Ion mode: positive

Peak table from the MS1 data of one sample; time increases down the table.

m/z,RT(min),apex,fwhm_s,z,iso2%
250.866,13.71,1.3e1,6,-,-
153.131,13.71,8.1e0,15,-,-
171.145,13.71,5.1e0,5,-,-
158.963,13.72,1.8e1,4,-,-
109.510,13.72,5.1e0,15,-,-
482.402,13.76,2.1e1,4,-,-
142.991,13.76,1.6e1,22,-,-
283.268,13.76,1.1e1,10,-,-
452.394,13.77,1.1e1,11,-,-
424.367,13.77,9.1e0,7,-,-
274.887,13.77,8.1e0,9,-,-
172.988,13.77,4.1e0,8,-,-
111.971,13.79,4.1e0,10,-,-
716.545,13.81,1.9e1,16,-,-
686.515,13.81,1.1e1,5,-,-
685.496,13.82,1.7e1,14,-,-
641.474,13.82,1.4e1,5,-,-
149.022,13.82,9.7e0,14,-,-
102.093,13.82,8.1e0,5,-,-
161.964,13.82,4.1e0,7,-,-
497.409,13.82,3.0e0,9,-,-
391.277,13.84,1.3e1,8,-,-
496.427,13.84,9.1e0,10,-,-
392.283,13.84,7.1e0,8,-,-
103.959,13.84,5.1e0,15,-,-
124.964,13.84,4.8e0,10,-,-
137.965,13.86,1.0e1,10,-,-
149.934,13.89,1.2e1,7,-,-
116.971,13.89,7.1e0,8,-,-
927.207,13.89,4.1e0,10,-,-
241.888,13.91,1.7e1,15,-,-
704.535,13.91,9.1e0,10,-,-
187.987,13.91,3.0e0,6,-,-
161.968,13.93,6.1e0,9,-,-
528.415,13.94,1.3e1,8,-,-
119.960,13.94,7.1e0,19,-,-
186.922,13.94,6.0e0,8,-,-
747.571,13.96,2.7e1,14,-,-
440.354,13.96,1.1e1,9,-,-
183.964,13.96,8.1e0,6,-,-
663.443,13.99,5.1e0,9,-,-
250.862,14.01,1.5e1,14,-,-
584.469,14.01,1.0e1,21,-,-
927.225,14.01,7.1e0,8,-,-
553.427,14.03,1.1e1,15,-,-
685.503,14.03,1.1e1,7,-,-
156.986,14.03,6.1e0,5,-,-
223.989,14.05,2.2e1,12,-,-
408.360,14.05,1.2e1,10,-,-
149.927,14.05,1.1e1,9,-,-
112.518,14.05,9.1e0,12,-,-
102.088,14.06,1.0e1,14,-,-
717.553,14.06,6.1e0,8,-,-
111.519,14.08,1.6e1,22,-,-
483.411,14.08,1.1e1,12,-,-
394.352,14.08,1.1e1,4,-,-
482.817,14.08,5.1e0,9,-,-
663.466,14.10,6.1e0,7,-,-
452.385,14.11,2.0e1,8,-,-
350.323,14.11,4.1e0,7,-,-
185.923,14.13,1.1e1,7,-,-
421.351,14.13,8.1e0,7,-,-
171.140,14.13,7.1e0,4,-,-
598.469,14.15,7.1e0,8,-,-
554.432,14.15,6.1e0,12,-,-
128.028,14.15,6.1e0,7,-,-
427.374,14.16,2.1e1,8,-,-
628.506,14.16,1.2e1,6,-,-
114.954,14.16,7.1e0,11,-,-
153.126,14.18,9.1e0,16,-,-
112.963,14.18,6.1e0,5,-,-
553.418,14.20,7.1e0,13,-,-
100.958,14.22,1.1e1,6,-,-
790.585,14.22,9.4e0,9,-,-
113.014,14.22,9.1e0,22,-,-
139.988,14.23,2.1e1,44,-,-
716.543,14.23,1.3e1,17,-,-
540.429,14.23,1.3e1,10,-,-
128.032,14.23,9.1e0,9,-,-
154.960,14.23,4.2e0,9,-,-
135.968,14.27,1.9e1,7,-,-
396.345,14.27,6.1e0,10,-,-
746.564,14.28,2.2e1,28,-,-
572.456,14.28,1.1e1,6,-,-
250.861,14.28,1.0e1,13,-,-
108.519,14.28,6.1e0,9,-,-
245.881,14.30,2.2e1,27,-,-
187.919,14.30,6.1e0,6,-,-
185.925,14.30,6.1e0,8,-,-
468.391,14.30,4.1e0,7,-,-
483.403,14.32,1.5e1,10,-,-
453.388,14.32,7.1e0,12,-,-
541.440,14.32,4.1e0,13,-,-
141.956,14.33,1.4e1,10,-,-
703.532,14.33,1.3e1,11,-,-
717.565,14.33,4.6e0,11,-,-
746.548,14.35,2.0e1,8,-,-
928.268,14.35,4.1e0,6,-,-
135.928,14.35,3.0e0,10,-,-
141.963,14.37,1.7e1,7,-,-
458.415,14.39,8.1e0,17,-,-
137.966,14.40,5.1e0,12,-,-
171.149,14.42,8.1e0,8,-,-
141.988,14.42,7.1e0,7,-,-
298.076,14.42,4.1e0,9,-,-
369.349,14.44,4.1e0,5,-,-
703.544,14.45,1.1e1,8,-,-
109.512,14.45,6.1e0,7,-,-
185.991,14.45,5.1e0,8,-,-
186.981,14.47,1.2e1,7,-,-
553.439,14.47,7.1e0,9,-,-
102.509,14.47,7.1e0,8,-,-
482.408,14.49,1.6e1,7,-,-
133.975,14.50,2.2e1,9,-,-
659.521,14.50,1.5e1,6,-,-
241.884,14.52,1.2e1,5,-,-
674.486,14.52,6.1e0,6,-,-
715.189,14.54,1.2e1,7,-,-
410.353,14.54,8.1e0,14,-,-
142.998,14.56,1.0e1,12,-,-
158.961,14.56,9.9e0,13,-,-
117.958,14.57,2.0e1,7,-,-
114.958,14.57,1.1e1,4,-,-
112.518,14.59,1.1e1,8,-,-
128.030,14.59,7.7e0,6,-,-
391.277,14.61,1.5e1,6,-,-
223.988,14.61,1.1e1,8,-,-
102.507,14.61,6.1e0,7,-,-
267.264,14.61,5.5e0,16,-,-
452.396,14.62,1.8e1,9,-,-
338.336,14.62,1.2e1,9,-,-
141.961,14.64,1.6e1,9,-,-
527.429,14.64,8.1e0,9,-,-
181.924,14.64,5.1e0,13,-,-
142.991,14.66,1.0e1,20,-,-
313.904,14.67,8.1e0,9,-,-
619.419,14.67,5.1e0,6,-,-
542.436,14.67,3.0e0,6,-,-
184.985,14.69,2.7e1,6,-,-
141.000,14.71,1.5e1,7,-,-
153.126,14.71,1.2e1,7,-,-
364.343,14.71,8.1e0,6,-,-
575.408,14.71,6.1e0,9,-,-
187.922,14.73,1.1e1,11,-,-
352.314,14.73,6.1e0,6,-,-
380.339,14.74,6.1e0,12,-,-
106.906,14.76,4.1e0,7,-,-
147.939,14.78,1.5e1,8,-,-
172.985,14.78,8.1e0,21,-,-
137.972,14.78,6.1e0,9,-,-
245.879,14.79,2.1e1,10,-,-
149.023,14.79,1.3e1,12,-,-
171.146,14.79,7.1e0,6,-,-
658.506,14.81,1.7e1,9,-,-
241.884,14.81,1.7e1,7,-,-
184.990,14.83,2.3e1,6,-,-
185.925,14.83,8.1e0,4,-,-
100.961,14.86,1.0e1,15,-,-
352.181,14.88,7.0e0,8,-,-
252.857,14.90,7.1e0,11,-,-
571.457,14.91,1.0e1,21,-,-
512.413,14.93,5.1e0,12,-,-
401.300,14.93,5.1e0,9,-,-
141.957,14.95,1.7e1,16,-,-
187.929,14.95,1.2e1,7,-,-
570.444,14.96,2.2e1,12,-,-
149.936,14.96,1.6e1,12,-,-
452.397,14.96,1.0e1,8,-,-
158.965,14.96,7.1e0,7,-,-
628.497,14.96,6.1e0,6,-,-
715.210,14.98,1.3e1,12,-,-
102.132,15.00,7.1e0,6,-,-
140.996,15.01,2.3e1,8,-,-
135.970,15.01,1.5e1,20,-,-
716.201,15.01,7.1e0,9,-,-
228.192,15.03,1.2e1,12,-,-
103.957,15.03,8.1e0,9,-,-
142.992,15.05,1.5e1,34,-,-
927.256,15.05,1.5e1,16,-,-
484.387,15.07,1.8e1,7,-,-
171.145,15.07,8.2e0,12,-,-
144.988,15.07,8.1e0,6,-,-
531.386,15.07,5.1e0,8,-,-
149.932,15.08,2.4e1,8,-,-
149.023,15.08,1.2e1,8,-,-
137.965,15.08,1.0e1,11,-,-
108.514,15.08,7.1e0,4,-,-
146.984,15.08,5.1e0,10,-,-
139.987,15.10,2.6e1,28,-,-
338.346,15.10,2.0e1,10,-,-
571.459,15.10,1.0e1,13,-,-
302.897,15.10,5.1e0,7,-,-
101.145,15.12,2.8e0,9,-,-
147.937,15.13,2.3e1,11,-,-
223.985,15.13,2.0e1,7,-,-
528.406,15.13,8.1e0,5,-,-
482.834,15.15,1.6e1,9,-,-
186.985,15.15,1.4e1,12,-,-
153.129,15.15,1.0e1,30,-,-
109.512,15.15,9.1e0,6,-,-
